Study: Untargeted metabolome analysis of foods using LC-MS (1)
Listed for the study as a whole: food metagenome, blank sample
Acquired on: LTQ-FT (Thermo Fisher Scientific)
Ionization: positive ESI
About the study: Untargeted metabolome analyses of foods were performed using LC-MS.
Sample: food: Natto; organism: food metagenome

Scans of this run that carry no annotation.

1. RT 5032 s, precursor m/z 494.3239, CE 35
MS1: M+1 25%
184.0998 [1576]
476.3629 [10000]

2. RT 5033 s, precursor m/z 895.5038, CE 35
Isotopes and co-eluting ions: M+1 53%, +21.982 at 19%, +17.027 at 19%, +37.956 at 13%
279.2284 [1453]
341.3273 [1787]
457.0121 [2263]
567.8105 [4644]
570.6057 [1128]
599.6292 [1443]
616.4192 [3806]
623.4621 [1230]
667.5412 [1981]
703.1056 [2091]
713.6627 [2081]
720.7115 [6421]
722.6402 [2917]
724.8897 [2302]
730.8627 [2251]
777.4265 [7236]
779.1393 [4766]
782.4516 [2576]
816.7047 [1659]
820.7498 [6001]
843.7348 [1667]
846.4555 [3430]
875.7740 [1768]
877.3242 [1035]
878.6837 [10000]
879.8914 [2410]
882.3349 [3674]
888.0331 [5146]

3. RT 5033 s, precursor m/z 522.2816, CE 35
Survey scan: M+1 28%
325.2367 [320]
337.3136 [10000]
374.3010 [428]
504.3177 [2803]

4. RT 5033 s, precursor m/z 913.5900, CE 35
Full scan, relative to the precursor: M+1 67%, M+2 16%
274.0440 [2747]
406.3992 [3823]
574.3403 [1337]
591.1603 [1683]
601.4023 [2747]
635.0753 [3250]
645.5855 [1868]
675.0739 [3640]
677.1650 [2961]
694.0030 [2401]
756.6838 [10000]
826.4825 [7290]
895.7973 [5684]

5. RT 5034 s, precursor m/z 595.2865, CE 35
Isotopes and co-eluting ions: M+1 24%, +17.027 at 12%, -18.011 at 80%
271.1398 [591]
284.2994 [599]
335.2433 [2233]
336.3801 [2664]
338.3317 [843]
368.0956 [1477]
411.5018 [1199]
416.4130 [668]
423.2305 [666]
447.2799 [599]
455.5248 [1715]
467.2840 [1428]
476.3879 [905]
496.5797 [1144]
499.4514 [690]
503.2729 [2089]
506.1940 [881]
521.2383 [1172]
522.3586 [1763]
525.2983 [1096]
527.9659 [927]
544.3336 [894]
546.6413 [1210]
560.1945 [2773]
567.6367 [703]
577.2750 [8965]
578.3475 [10000]
586.6103 [1572]

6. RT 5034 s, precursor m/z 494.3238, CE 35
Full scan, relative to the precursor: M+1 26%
183.7902 [721]
293.3186 [396]
428.4206 [413]
476.3648 [10000]

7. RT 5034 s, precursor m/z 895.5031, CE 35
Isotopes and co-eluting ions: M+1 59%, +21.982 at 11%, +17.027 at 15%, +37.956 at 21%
327.2531 [1633]
399.3458 [3420]
509.7386 [3816]
559.4446 [1827]
595.3945 [3271]
607.5253 [1943]
627.5396 [3811]
630.4002 [4902]
633.3120 [3923]
634.6353 [2712]
642.5256 [4124]
664.1180 [1815]
690.9185 [5044]
692.7093 [1024]
695.7354 [5195]
748.6057 [4844]
762.1755 [6592]
819.2308 [4067]
859.5118 [2710]
864.2104 [1567]
878.2808 [10000]
881.4174 [1635]

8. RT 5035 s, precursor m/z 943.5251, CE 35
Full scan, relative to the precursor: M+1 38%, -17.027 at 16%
478.4216 [2052]
722.5760 [2971]
745.7857 [1707]
802.8161 [10000]
854.4805 [4883]
861.8642 [2410]
900.8084 [2598]
914.5147 [9854]

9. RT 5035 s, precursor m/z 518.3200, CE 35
174.9776 [365]
184.1333 [1914]
338.2590 [305]
353.2784 [304]
368.2510 [443]
425.4887 [300]
433.3046 [663]
465.1384 [629]
469.1646 [528]
473.5415 [435]
499.7223 [2328]
500.4090 [10000]
501.0936 [504]
509.3259 [388]

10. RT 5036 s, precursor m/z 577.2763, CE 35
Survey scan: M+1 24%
243.2648 [1040]
261.2480 [859]
317.2805 [2007]
318.3044 [481]
335.2804 [10000]
336.3723 [2279]
415.2456 [1804]
416.2499 [695]
423.4937 [399]
559.2574 [6982]
560.3506 [2544]

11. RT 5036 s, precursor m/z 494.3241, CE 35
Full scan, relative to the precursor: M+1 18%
183.9967 [1619]
476.3932 [10000]

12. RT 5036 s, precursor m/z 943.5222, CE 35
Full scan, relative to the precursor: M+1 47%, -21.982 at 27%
448.7274 [2350]
474.4326 [3887]
540.7525 [10000]
557.5973 [4006]
645.8137 [6504]
713.4190 [2190]
730.7845 [7749]
763.6743 [3494]
784.6188 [9829]
808.1172 [4131]
869.6854 [923]
893.5373 [7119]

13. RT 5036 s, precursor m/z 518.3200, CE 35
184.0760 [1326]
459.8084 [347]
463.4001 [339]
472.2156 [559]
474.5177 [594]
499.6741 [1868]
500.3889 [10000]

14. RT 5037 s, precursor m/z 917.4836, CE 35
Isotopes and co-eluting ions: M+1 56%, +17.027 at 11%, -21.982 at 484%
329.1289 [696]
383.0793 [685]
384.1061 [422]
401.2292 [802]
443.1846 [2306]
589.2678 [358]
695.5856 [553]
734.6466 [1082]
737.7153 [1340]
747.4385 [418]
786.4915 [307]
797.5842 [7026]
798.6467 [1185]
814.3284 [487]
829.5163 [686]
857.5651 [10000]
858.6992 [3599]
885.1135 [357]
891.8659 [323]
899.1378 [485]

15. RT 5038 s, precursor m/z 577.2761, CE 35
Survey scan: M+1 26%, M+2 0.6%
262.2492 [341]
317.3403 [2893]
318.3287 [902]
335.3010 [10000]
336.3504 [4902]
415.2061 [2161]
416.3157 [887]
423.3672 [537]
424.3718 [427]
546.3730 [320]
559.3078 [6875]
560.3143 [6973]
561.3277 [304]

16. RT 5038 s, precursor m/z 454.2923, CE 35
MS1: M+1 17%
313.2989 [10000]
436.2173 [1433]

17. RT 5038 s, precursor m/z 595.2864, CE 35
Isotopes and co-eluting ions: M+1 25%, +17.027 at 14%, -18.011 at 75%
225.1679 [930]
279.2707 [1237]
309.2876 [1742]
336.3969 [1890]
383.1342 [1000]
390.4262 [1202]
395.1953 [947]
401.3984 [1011]
410.2924 [2019]
424.4716 [1084]
473.3206 [1848]
474.9263 [1787]
478.0466 [2571]
483.9609 [1398]
493.8712 [2228]
517.0820 [1473]
522.7040 [1215]
531.3188 [1584]
547.0999 [2343]
547.9041 [1870]
558.7623 [1190]
560.1345 [1313]
564.9841 [1219]
567.1578 [1453]
573.3264 [1031]
578.2905 [4451]
579.2017 [10000]
587.5599 [3904]

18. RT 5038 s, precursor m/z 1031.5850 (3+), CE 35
1828.3225 [2168]
1857.2839 [1196]
1885.7416 [1946]
1886.3875 [1029]
1896.1154 [3267]
1898.3722 [1399]
1926.3490 [1891]
1927.3630 [1260]
1928.5403 [2847]
1932.4462 [1359]
1940.1808 [1902]
1949.8959 [10000]
1951.6027 [1621]
1954.1072 [1287]
1959.1896 [2048]
1962.1334 [1223]
1964.1046 [1148]
1966.2112 [2200]
1971.0140 [2174]
1973.9818 [7461]
1980.9553 [1146]
1984.5238 [2046]
1986.2733 [2334]
1989.3573 [6074]
1991.0880 [1181]
1992.4460 [1508]
1993.2848 [1879]
1998.4359 [1967]

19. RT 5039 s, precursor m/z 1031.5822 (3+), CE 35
1802.8671 [418]
1870.9285 [629]
1919.0079 [357]
1920.1327 [594]
1943.1241 [331]
1951.3983 [531]
1954.2976 [642]
1959.0735 [413]
1961.0227 [2024]
1970.0709 [408]
1971.5706 [303]
1976.5905 [3335]
1979.1683 [10000]
1982.2357 [685]
1982.9784 [2491]
1984.3309 [478]
1987.4319 [2018]
1990.2655 [887]
1991.6788 [600]
1992.6517 [326]
1995.6390 [421]
1998.7211 [345]

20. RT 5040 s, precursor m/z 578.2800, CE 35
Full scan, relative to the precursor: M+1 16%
243.2234 [949]
244.3031 [516]
261.1817 [1129]
262.2986 [543]
299.2748 [551]
317.2970 [2291]
318.3174 [932]
335.2475 [10000]
336.2797 [4133]
415.2923 [2249]
416.4020 [916]
423.3063 [489]
559.2234 [5308]
560.3126 [6851]

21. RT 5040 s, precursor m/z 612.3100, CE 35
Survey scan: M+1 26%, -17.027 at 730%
337.0020 [1547]
339.7280 [1345]
388.8958 [609]
427.2363 [1698]
481.5122 [613]
509.1592 [6504]
525.3928 [2800]
535.3980 [865]
536.9034 [3928]
541.1144 [1479]
551.4457 [772]
552.7249 [6211]
562.3510 [2119]
576.8293 [1058]
593.6673 [5215]
594.6702 [5186]
595.3799 [10000]
601.0922 [6128]
602.5533 [4351]
604.1663 [1315]

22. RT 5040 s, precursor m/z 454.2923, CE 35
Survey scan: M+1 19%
313.2992 [10000]
436.1668 [2301]

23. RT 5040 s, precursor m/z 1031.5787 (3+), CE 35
1816.9412 [2920]
1835.5702 [671]
1837.2244 [2048]
1839.4398 [10000]
1875.2018 [1552]
1877.2792 [2439]
1907.3175 [1848]
1919.4305 [1854]
1920.2146 [3875]
1936.7854 [641]
1947.9166 [2025]
1955.9781 [1194]
1958.4325 [1473]
1962.4408 [1624]
1965.3611 [1718]
1967.0299 [7827]
1967.9490 [3259]
1970.4816 [1414]
1971.4574 [4248]
1974.6105 [630]
1975.3698 [1039]
1979.6617 [651]
1985.7273 [623]
1994.2823 [838]
1995.5643 [917]
1996.8015 [3096]
1997.8651 [1564]
1999.2499 [808]

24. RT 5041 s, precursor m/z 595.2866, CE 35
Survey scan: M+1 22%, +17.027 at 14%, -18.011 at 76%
172.9544 [927]
227.1975 [928]
242.9397 [1611]
247.2934 [926]
335.2543 [1311]
336.8346 [3462]
345.3187 [1167]
366.1210 [1923]
383.4130 [1888]
416.3565 [803]
425.4482 [1600]
439.0955 [5127]
461.3610 [836]
466.8156 [3279]
479.5417 [608]
547.2458 [546]
551.6253 [1982]
579.0842 [10000]

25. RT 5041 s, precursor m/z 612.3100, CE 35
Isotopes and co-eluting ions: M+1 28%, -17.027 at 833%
286.8670 [2124]
343.3316 [1539]
457.4915 [2563]
491.1649 [10000]
515.5060 [3152]
518.1025 [1103]
519.4953 [5996]
566.1725 [1980]
571.8582 [3958]
593.7098 [2927]
594.5792 [3591]
595.1911 [5542]
602.6502 [6953]

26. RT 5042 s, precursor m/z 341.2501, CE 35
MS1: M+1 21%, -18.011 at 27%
134.9793 [950]
217.0130 [464]
299.1310 [378]
323.2964 [10000]

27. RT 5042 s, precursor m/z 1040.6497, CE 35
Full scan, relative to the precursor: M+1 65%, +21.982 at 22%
417.2693 [10000]
698.8685 [1227]
732.9877 [897]
941.5439 [1225]
960.6481 [1046]
965.7986 [4700]
980.6202 [3843]
983.2378 [1555]
1022.4790 [5557]
1023.3416 [2356]

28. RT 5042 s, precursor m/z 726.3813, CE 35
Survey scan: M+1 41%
207.9371 [801]
236.8786 [1453]
299.2130 [1252]
304.2656 [1185]
310.1425 [950]
317.2972 [2510]
335.1421 [4695]
410.4722 [963]
475.3417 [2317]
479.6970 [588]
490.4631 [3816]
514.7953 [1782]
535.4781 [3059]
559.1718 [1481]
567.9217 [1312]
577.2216 [9819]
579.3015 [977]
580.2576 [1256]
584.4778 [2676]
586.4547 [1454]
594.3986 [1841]
610.2369 [2695]
641.6680 [652]
655.0709 [866]
663.1326 [646]
706.6555 [10000]
707.3278 [1699]
708.2518 [595]

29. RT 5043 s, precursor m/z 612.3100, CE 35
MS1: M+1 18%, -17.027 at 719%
285.0684 [1654]
350.4249 [2556]
412.3231 [1654]
432.0027 [2639]
442.2870 [4910]
481.2635 [2126]
494.7258 [3662]
497.5338 [7065]
511.3427 [2484]
521.8145 [2644]
528.4554 [3350]
531.4763 [2773]
537.4845 [1427]
547.1125 [6963]
550.1436 [3096]
554.4269 [3254]
561.4185 [3220]
563.8196 [4153]
568.5930 [1769]
570.4753 [3523]
577.3148 [1826]
578.7582 [1422]
581.5742 [2561]
593.4218 [7065]
595.3042 [9492]
599.7232 [10000]
602.9079 [8535]
604.4785 [4534]

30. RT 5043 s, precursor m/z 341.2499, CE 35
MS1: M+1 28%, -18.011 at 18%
135.1499 [529]
247.3125 [504]
323.3362 [10000]
